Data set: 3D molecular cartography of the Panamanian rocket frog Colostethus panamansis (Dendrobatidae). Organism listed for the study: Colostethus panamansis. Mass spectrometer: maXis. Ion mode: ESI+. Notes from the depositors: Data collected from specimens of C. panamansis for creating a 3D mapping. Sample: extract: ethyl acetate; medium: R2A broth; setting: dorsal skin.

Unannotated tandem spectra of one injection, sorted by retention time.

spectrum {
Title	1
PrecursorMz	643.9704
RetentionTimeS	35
#peak_mz	Abundance
310.9745	100
501.7767	99
602.0198	95
377.8930	81
410.9928	76
571.7239	75
583.8950	62
561.6392	61
}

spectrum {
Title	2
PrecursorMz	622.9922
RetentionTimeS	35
#peak_mz	Abundance
540.0057	100
477.9889	36
558.0161	33
455.9859	22
393.9700	21
475.9932	21
541.0071	14
413.9783	14
415.9713	13
331.9530	9
351.9589	7
289.9430	6
287.9472	6
353.9529	5
457.9796	5
311.9509	5
373.9644	4
}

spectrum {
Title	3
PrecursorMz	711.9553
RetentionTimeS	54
#peak_mz	Abundance
644.0093	100
304.8982	38
226.9516	33
207.0513	22
645.0068	21
236.9082	17
122.9221	16
106.9516	14
242.9263	13
175.0358	12
232.8972	11
566.8946	10
244.9300	10
378.8974	10
234.8874	9
622.0434	9
289.9989	9
174.9409	9
225.0229	8
312.0581	8
439.0272	8
494.9776	8
439.1018	8
309.8505	8
310.9190	8
258.8736	7
393.8622	7
378.8245	7
}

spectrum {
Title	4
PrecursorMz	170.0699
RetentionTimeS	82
#peak_mz	Abundance
134.0591	100
106.0663	31
152.0714	28
135.0647	22
124.0763	21
96.0790	18
119.8931	7
107.0782	6
105.9359	6
153.0978	6
153.0716	5
137.0475	5
151.0860	5
110.0767	5
123.9458	5
140.0649	5
123.0664	5
100.9348	5
138.0538	4
}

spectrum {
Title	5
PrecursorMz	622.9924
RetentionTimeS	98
#peak_mz	Abundance
540.0059	100
477.9882	35
558.0161	30
455.9870	24
475.9944	22
393.9701	19
413.9761	14
541.0109	13
415.9696	12
331.9538	12
351.9599	9
289.9419	7
457.9834	6
269.9369	5
353.9534	5
352.9452	4
373.9620	4
371.9636	4
}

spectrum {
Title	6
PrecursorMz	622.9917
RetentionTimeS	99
#peak_mz	Abundance
540.0034	100
477.9870	34
558.0136	33
475.9918	24
393.9671	20
455.9841	18
415.9686	13
413.9738	13
541.0066	12
331.9517	10
351.9599	7
457.9827	6
353.9532	6
289.9438	6
333.9474	6
373.9624	5
269.9361	5
291.9369	5
290.9243	5
478.9821	5
}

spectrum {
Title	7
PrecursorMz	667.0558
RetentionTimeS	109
#peak_mz	Abundance
622.0314	100
623.0364	15
540.0078	11
477.9932	4
624.0369	3
455.9721	3
464.9232	3
486.7023	2
331.9673	2
475.9457	2
651.4720	2
}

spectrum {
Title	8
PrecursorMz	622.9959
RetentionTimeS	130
#peak_mz	Abundance
540.0072	100
477.9914	34
558.0197	28
393.9715	22
455.9906	18
475.9973	17
541.0062	12
415.9742	12
413.9792	11
331.9547	10
351.9621	7
457.9881	6
289.9430	5
373.9669	5
287.9502	5
478.9901	4
559.0208	4
}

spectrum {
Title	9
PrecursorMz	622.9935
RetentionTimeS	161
#peak_mz	Abundance
540.0083	100
477.9910	38
558.0174	34
393.9714	23
475.9924	22
455.9862	17
415.9715	13
413.9761	12
541.0120	12
351.9580	10
331.9530	10
478.9886	6
457.9843	6
289.9424	5
559.0166	5
290.9249	5
395.9644	5
333.9494	4
287.9469	4
269.9344	4
247.9324	4
}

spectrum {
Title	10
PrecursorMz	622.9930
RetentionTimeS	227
#peak_mz	Abundance
540.0056	100
558.0163	33
477.9885	31
475.9916	23
455.9869	18
393.9710	18
413.9773	15
415.9730	13
541.0097	12
331.9538	10
351.9601	9
289.9415	8
457.9823	6
373.9597	5
478.9891	5
287.9471	5
}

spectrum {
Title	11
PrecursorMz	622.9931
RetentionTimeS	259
#peak_mz	Abundance
540.0055	100
477.9885	40
558.0172	35
393.9691	20
455.9862	19
475.9922	18
415.9718	13
413.9765	12
331.9530	11
541.0091	11
351.9584	9
289.9437	7
353.9545	5
395.9652	5
478.9929	5
457.9825	5
373.9647	4
}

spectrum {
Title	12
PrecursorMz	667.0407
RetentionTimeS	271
#peak_mz	Abundance
622.0285	100
623.0325	13
540.0032	11
624.0354	3
541.0082	3
475.9954	3
621.9647	2
415.9744	2
393.9733	2
647.0641	2
561.6755	2
}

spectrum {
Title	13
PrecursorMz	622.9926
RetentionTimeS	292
#peak_mz	Abundance
540.0059	100
477.9901	40
558.0157	34
475.9944	27
393.9703	26
455.9883	19
413.9771	17
415.9730	14
541.0082	14
331.9531	11
351.9583	11
289.9416	10
353.9568	6
457.9852	6
291.9412	5
478.9888	5
}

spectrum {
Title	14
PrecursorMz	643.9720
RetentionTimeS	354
#peak_mz	Abundance
602.0197	100
257.9474	54
521.8111	53
593.1221	50
561.6911	42
641.0038	42
420.8479	40
487.2904	40
371.0761	38
406.7999	37
231.0113	34
433.9774	34
585.7275	34
}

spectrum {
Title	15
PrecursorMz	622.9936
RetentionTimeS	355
#peak_mz	Abundance
540.0049	100
477.9889	37
558.0145	36
475.9939	24
393.9702	20
455.9878	19
413.9772	17
541.0065	15
415.9721	15
331.9518	14
351.9569	8
289.9420	6
457.9837	6
559.0194	5
287.9484	5
478.9825	5
269.9362	5
125.9905	5
371.9684	5
290.9249	5
352.9449	4
}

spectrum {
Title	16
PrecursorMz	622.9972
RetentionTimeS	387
#peak_mz	Abundance
540.0062	100
477.9908	42
558.0199	36
393.9720	23
475.9964	21
455.9890	17
415.9745	14
413.9793	14
541.0089	14
331.9556	13
351.9645	9
289.9439	7
457.9833	6
290.9229	6
478.9913	5
269.9382	5
}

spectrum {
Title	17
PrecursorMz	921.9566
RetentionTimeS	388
#peak_mz	Abundance
706.6378	100
789.9750	79
565.9479	75
246.1035	68
662.6309	67
556.0002	63
261.8568	62
275.1100	60
195.9980	58
792.8544	58
559.8643	57
856.4259	57
}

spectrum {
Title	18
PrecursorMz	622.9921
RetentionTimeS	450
#peak_mz	Abundance
540.0063	100
477.9903	41
558.0159	36
475.9925	25
393.9698	22
455.9857	21
413.9746	14
541.0093	13
415.9729	13
331.9507	12
351.9591	10
289.9431	9
457.9820	7
269.9353	6
353.9523	6
395.9659	5
478.9836	5
291.9384	4
333.9469	4
}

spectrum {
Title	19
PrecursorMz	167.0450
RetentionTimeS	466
#peak_mz	Abundance
151.0212	100
133.0163	54
152.9534	17
156.9956	14
107.0480	11
120.0835	11
150.9098	10
153.0228	10
}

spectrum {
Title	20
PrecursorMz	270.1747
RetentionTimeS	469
#peak_mz	Abundance
211.1438	100
183.1486	54
184.1537	14
212.1458	12
258.9662	7
113.1032	7
112.0801	6
253.1639	4
256.9787	4
138.1264	4
226.1468	4
182.1618	4
166.1208	4
161.0586	3
179.0901	3
240.9644	3
239.9524	3
125.1076	3
169.0872	3
210.1199	3
211.1750	3
140.1102	3
141.0966	3
183.0159	3
195.1464	3
253.9558	2
98.0570	2
225.1535	2
}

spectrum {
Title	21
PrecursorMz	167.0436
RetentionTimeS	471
#peak_mz	Abundance
151.0250	100
133.0107	49
120.0797	26
152.0211	17
107.0521	10
135.0126	10
153.0039	9
141.1012	9
124.0826	8
103.0541	8
139.1205	8
}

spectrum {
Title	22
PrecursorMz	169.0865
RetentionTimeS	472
#peak_mz	Abundance
151.0211	100
133.0149	44
153.0142	43
107.0524	32
156.9978	30
96.0793	28
116.9669	27
133.0398	25
122.9912	23
99.0491	23
135.0043	23
155.0250	23
134.0182	22
102.9845	21
}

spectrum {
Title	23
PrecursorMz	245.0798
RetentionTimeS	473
#peak_mz	Abundance
181.0985	100
227.0350	17
125.0718	17
182.1013	13
153.1024	8
219.1164	6
147.9214	6
199.0298	6
204.9263	6
187.8805	5
204.9645	5
229.0225	5
180.8677	4
96.0824	4
199.0583	4
200.9929	4
153.0648	4
225.9840	4
}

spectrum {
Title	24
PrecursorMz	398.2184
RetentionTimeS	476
#peak_mz	Abundance
174.0913	100
151.0750	95
194.1171	43
175.0971	19
152.0755	17
180.1027	16
156.0812	12
237.1574	12
220.1186	7
176.0890	7
277.1823	7
342.6554	7
138.0910	7
289.9381	7
96.0536	6
143.0688	6
166.0873	6
303.9603	6
313.9469	6
132.0030	6
266.1186	6
380.8224	6
237.1980	5
211.1407	5
251.1493	5
136.0740	5
317.1660	5
347.0146	5
}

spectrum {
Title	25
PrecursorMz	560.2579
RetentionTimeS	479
#peak_mz	Abundance
217.1174	100
231.0983	61
203.1029	52
218.1209	15
232.0964	10
182.0457	8
542.7374	8
364.7408	7
379.8982	6
545.2314	6
481.2463	6
282.9916	6
241.1540	6
199.1375	6
504.4315	6
98.0246	5
215.1346	5
186.0459	5
390.0453	5
496.0067	5
348.8409	5
140.0680	5
358.7739	5
440.9209	5
158.9970	5
300.1837	5
183.1508	5
406.9333	5
}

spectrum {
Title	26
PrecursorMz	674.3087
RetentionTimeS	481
#peak_mz	Abundance
244.1273	100
147.0772	21
504.2468	17
233.1276	14
261.1198	8
268.1683	8
505.2552	7
227.0995	7
407.1950	7
143.1147	6
171.1149	5
245.1334	4
246.1313	4
403.2229	4
353.1732	4
451.7569	3
358.1729	3
234.1335	3
379.9005	3
556.6673	3
198.1242	3
332.1264	3
504.1955	3
339.1976	2
393.4636	2
155.0779	2
429.2047	2
223.1322	2
}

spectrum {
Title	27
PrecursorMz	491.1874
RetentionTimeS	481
#peak_mz	Abundance
229.1555	100
182.0437	90
171.0757	25
263.0694	21
230.1577	20
181.0633	17
176.0392	13
183.1416	12
297.1228	11
432.1957	11
246.0483	9
139.0501	8
306.0332	8
164.0396	8
427.2208	7
209.1058	7
363.2039	6
484.1566	6
153.0600	6
199.0638	6
268.1293	6
392.8545	6
124.0757	5
277.1063	5
297.0932	5
489.2618	5
230.1026	5
410.1925	5
}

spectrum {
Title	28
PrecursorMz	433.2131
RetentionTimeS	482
#peak_mz	Abundance
387.1952	100
388.1788	43
222.1465	17
103.1281	13
267.1708	11
389.1839	11
164.1053	10
221.1668	9
109.1020	8
260.0927	8
268.1606	8
147.9772	7
194.1108	7
359.2733	6
193.1337	6
175.0982	6
249.1562	6
258.0853	6
283.8552	6
95.0476	6
163.1534	6
120.0846	6
175.1145	6
225.1779	5
234.0645	5
393.9631	5
173.0112	5
348.8339	5
}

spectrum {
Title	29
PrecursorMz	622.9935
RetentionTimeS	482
#peak_mz	Abundance
540.0070	100
477.9899	34
558.0166	34
475.9959	22
393.9699	21
455.9897	20
413.9774	15
415.9728	12
541.0101	12
331.9519	10
351.9577	9
353.9572	7
457.9826	6
269.9380	6
289.9422	6
287.9475	5
373.9649	5
559.0216	4
}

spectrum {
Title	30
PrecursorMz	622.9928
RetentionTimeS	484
#peak_mz	Abundance
540.0066	100
558.0162	39
477.9895	37
475.9943	24
455.9865	21
393.9694	21
413.9753	16
415.9720	16
331.9540	14
541.0092	13
351.9583	11
289.9434	8
457.9830	8
395.9666	6
269.9369	6
287.9460	6
329.9592	5
353.9553	5
373.9652	5
291.9377	5
309.9498	4
248.9802	4
371.9692	4
478.9871	4
}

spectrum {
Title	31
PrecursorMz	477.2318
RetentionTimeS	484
#peak_mz	Abundance
432.2027	100
433.2052	38
294.1712	28
276.1610	17
191.1158	14
386.1914	13
219.0978	11
418.1864	9
195.0736	9
176.0631	8
433.1489	8
431.2209	8
451.2834	8
475.2729	8
153.1144	8
174.0988	7
181.1257	7
430.2006	7
231.9368	7
294.1136	7
354.7567	7
339.2309	6
384.0903	6
399.8350	6
306.8530	6
337.0603	6
337.1165	6
367.9325	6
}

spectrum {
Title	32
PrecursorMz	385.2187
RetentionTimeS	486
#peak_mz	Abundance
215.1378	100
127.0863	40
272.1597	36
155.0805	23
216.1451	7
171.1134	6
266.0825	5
169.1302	5
173.0935	4
173.1201	4
269.1373	4
157.0875	4
143.1161	4
254.1541	3
299.0199	3
160.0756	3
209.1328	3
140.0699	3
207.0442	3
226.8466	3
223.1421	3
272.1287	3
217.1313	3
227.1297	3
197.1290	3
290.0558	3
341.2308	3
175.9687	3
}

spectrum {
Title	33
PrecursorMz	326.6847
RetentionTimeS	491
#peak_mz	Abundance
244.1289	100
169.1331	41
213.1629	33
227.1000	33
147.0764	31
185.1613	24
130.0506	18
170.1337	16
245.1357	15
310.2108	11
191.1420	10
211.1421	10
214.1674	8
197.1171	7
183.1458	7
212.1509	6
293.8716	6
283.2311	6
322.9030	6
282.2157	5
212.1220	5
243.7822	5
309.1709	5
228.1074	5
129.0954	5
267.0745	5
246.1378	5
283.0891	5
}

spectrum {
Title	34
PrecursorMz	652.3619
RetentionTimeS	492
#peak_mz	Abundance
244.1272	100
310.2108	12
147.0761	12
197.1310	11
440.2483	10
169.1302	9
185.1649	9
245.1302	8
622.0366	7
409.2838	6
231.1123	5
170.1324	4
441.2509	4
213.1526	4
381.2856	4
183.1567	4
454.5046	3
566.7288	3
400.8845	3
322.0510	3
296.1928	3
366.9682	3
601.7274	3
609.8943	3
391.1064	3
170.1572	3
467.0717	3
501.0799	3
}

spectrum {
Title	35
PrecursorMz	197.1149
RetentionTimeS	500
#peak_mz	Abundance
154.0732	100
124.1123	38
169.1333	21
100.0770	14
153.0620	12
141.1405	11
155.0754	10
180.0979	7
170.1339	6
112.0361	6
181.1040	5
126.0785	5
99.0535	5
147.0309	5
112.0180	5
125.1155	4
110.0540	4
127.0766	4
154.0025	4
153.1172	4
137.0671	4
152.1074	4
185.0322	4
184.9553	4
117.0540	4
166.0786	4
113.0732	4
106.8486	3
}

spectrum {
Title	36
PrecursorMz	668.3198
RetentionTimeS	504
#peak_mz	Abundance
622.0311	100
229.1518	25
623.0278	21
440.2501	16
212.1043	14
195.0769	9
539.9984	9
167.0816	8
230.1570	8
624.0263	7
270.9859	5
249.1143	4
540.2562	4
338.8535	4
489.0388	4
229.1182	4
622.1214	4
619.9786	4
248.0829	3
263.9711	3
444.1917	3
195.0375	3
202.1107	3
188.0683	3
343.1954	3
512.1706	3
245.1331	3
156.1022	3
}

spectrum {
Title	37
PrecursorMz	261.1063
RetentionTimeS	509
#peak_mz	Abundance
120.0807	100
170.0683	33
160.1114	22
215.1162	22
187.1213	18
170.0989	14
158.0977	13
114.0531	10
233.1300	10
121.0822	9
216.1203	7
243.1200	7
197.0965	7
188.1249	6
171.1019	5
120.1290	4
200.1089	4
144.0413	4
132.0516	4
218.1124	4
177.9438	4
103.0552	4
98.0504	4
159.0739	4
215.8677	4
185.9850	4
104.0449	4
130.1063	4
}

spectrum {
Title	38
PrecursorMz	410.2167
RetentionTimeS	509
#peak_mz	Abundance
174.0907	100
192.1002	35
175.0925	19
249.1619	16
160.0764	16
178.0880	14
144.0769	11
258.0615	8
212.9782	8
174.1889	7
226.1281	7
238.0199	7
313.9560	6
351.9055	6
179.1195	6
232.0689	6
195.0553	6
216.0061	6
159.0854	6
277.9050	6
143.0747	5
350.9197	5
223.0251	5
248.8785	5
151.0686	5
174.9698	5
208.9711	5
314.0171	5
}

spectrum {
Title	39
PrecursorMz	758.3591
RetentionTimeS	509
#peak_mz	Abundance
344.1842	100
588.3086	43
227.1039	30
217.1340	26
345.1816	23
199.1040	19
589.3037	19
245.1305	18
268.1768	17
491.2484	15
622.0243	10
171.1062	10
415.2416	9
547.7474	9
661.1221	9
524.1565	9
302.0982	8
176.0595	8
408.1180	8
218.1460	8
104.0556	7
428.8928	7
291.0523	7
195.1143	7
384.0676	7
543.2509	7
628.7146	7
670.3617	7
}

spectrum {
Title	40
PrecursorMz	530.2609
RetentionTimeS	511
#peak_mz	Abundance
229.1531	100
155.0815	52
127.0864	23
230.1595	18
376.2263	14
284.1385	13
245.1283	11
156.0835	10
302.1439	7
120.0830	6
141.1076	5
399.2104	5
456.8575	5
187.0647	4
128.0737	4
423.1924	4
132.1027	4
379.2621	4
407.8820	4
374.8628	3
169.0897	3
313.1220	3
371.2038	3
351.8940	3
424.4688	3
341.1836	3
396.9919	3
257.1466	3
}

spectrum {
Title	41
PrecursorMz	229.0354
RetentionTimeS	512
#peak_mz	Abundance
181.0965	100
125.0714	28
182.1024	18
202.9628	12
219.9294	11
167.9131	9
195.1102	9
198.0339	8
153.0867	8
198.9083	8
135.0650	7
220.9919	7
167.1503	7
144.0405	7
176.0954	6
137.0455	6
180.9236	6
153.1056	6
205.0838	6
208.9326	6
185.9353	5
193.0800	5
212.9590	5
193.9801	5
}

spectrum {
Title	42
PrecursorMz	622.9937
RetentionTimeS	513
#peak_mz	Abundance
540.0065	100
477.9885	39
558.0163	33
393.9686	21
475.9940	20
455.9891	19
413.9769	14
541.0084	14
415.9721	12
331.9545	11
351.9583	10
457.9838	7
478.9817	6
353.9553	6
290.9269	5
269.9351	5
329.9547	5
289.9413	5
559.0222	4
333.9478	4
349.9620	4
416.9661	4
309.9503	4
}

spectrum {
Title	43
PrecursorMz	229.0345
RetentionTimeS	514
#peak_mz	Abundance
181.0959	100
125.0708	24
182.1004	11
153.1012	10
203.9408	5
202.9756	4
211.0491	4
211.9868	4
154.1029	4
167.8670	3
152.1068	3
210.9599	3
152.0783	3
171.1001	3
153.1364	3
174.8970	3
97.0763	3
202.9513	3
}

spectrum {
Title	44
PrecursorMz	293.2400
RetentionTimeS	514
#peak_mz	Abundance
219.1722	100
220.1758	26
249.1607	18
125.0683	10
221.1616	9
203.1446	7
193.1307	7
163.1083	6
177.1306	6
203.9441	6
121.0976	5
140.9193	5
186.9901	5
137.0786	5
182.9947	4
135.1147	4
248.0247	4
185.9277	4
184.9606	4
201.9319	4
}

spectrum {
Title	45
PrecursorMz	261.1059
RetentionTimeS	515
#peak_mz	Abundance
120.0798	100
170.0692	42
114.0552	23
233.1240	13
169.0582	10
121.0828	8
103.0561	8
245.0281	5
131.0462	4
126.0428	4
171.0681	3
153.0620	3
122.0956	2
133.1009	2
155.0949	2
223.0501	2
180.0844	2
119.9589	2
}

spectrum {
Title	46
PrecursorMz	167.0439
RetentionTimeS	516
#peak_mz	Abundance
151.0223	100
133.0130	56
115.0078	42
152.0285	35
102.9711	30
}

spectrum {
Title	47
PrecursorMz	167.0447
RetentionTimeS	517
#peak_mz	Abundance
151.0232	100
134.0135	41
133.0130	31
152.0227	23
139.1232	12
120.0816	10
150.0647	9
140.1241	9
153.0184	8
134.9890	8
}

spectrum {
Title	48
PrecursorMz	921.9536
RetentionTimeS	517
#peak_mz	Abundance
644.0099	100
299.1301	49
561.4651	33
691.9691	33
623.8735	33
607.1830	30
713.1794	30
622.0262	29
789.9869	28
132.9880	27
511.0560	27
539.0529	27
282.0898	26
688.7545	26
911.9810	26
918.9590	26
644.1115	26
267.1227	25
348.9594	25
818.7015	24
284.1079	24
449.2729	24
566.0046	24
241.9852	23
804.1062	23
591.9737	23
651.6008	23
674.0709	23
}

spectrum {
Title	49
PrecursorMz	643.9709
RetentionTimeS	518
#peak_mz	Abundance
602.0118	100
245.0293	60
515.1663	51
162.1039	51
171.0794	50
258.1397	48
382.1095	46
170.9854	46
368.1709	45
144.0009	45
424.0918	45
291.0335	43
307.0992	43
449.2013	43
436.2353	42
543.2565	42
287.0975	42
565.9538	42
447.2436	41
399.0540	41
538.0151	41
594.8623	41
307.1538	40
454.1790	40
396.1147	40
438.9965	39
107.0462	39
372.1131	39
}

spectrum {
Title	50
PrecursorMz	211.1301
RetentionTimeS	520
#peak_mz	Abundance
154.0734	100
183.1503	47
138.1250	31
153.0658	15
155.1532	14
155.0767	14
202.9661	11
112.0253	8
114.0910	8
184.1546	7
156.8839	7
166.1176	6
146.0644	6
194.1144	6
126.0769	5
127.0875	5
112.0406	4
130.0338	4
139.1295	4
138.0555	4
168.1412	4
114.0548	4
165.0697	4
114.1178	3
128.0762	3
167.0650	3
191.0411	3
137.0731	3
}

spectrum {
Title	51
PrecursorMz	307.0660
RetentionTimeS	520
#peak_mz	Abundance
204.0429	100
241.1063	74
184.0071	71
124.0864	68
123.0783	50
120.0434	47
186.0328	26
108.0470	25
242.1097	22
136.0384	22
138.0574	15
122.0679	12
185.0067	12
213.1049	11
186.0023	10
96.0667	9
261.1671	9
148.0463	9
262.2030	9
258.8580	8
191.9886	7
218.8644	7
136.0757	7
248.0487	7
223.0964	7
286.9942	7
123.0345	7
137.0606	7
}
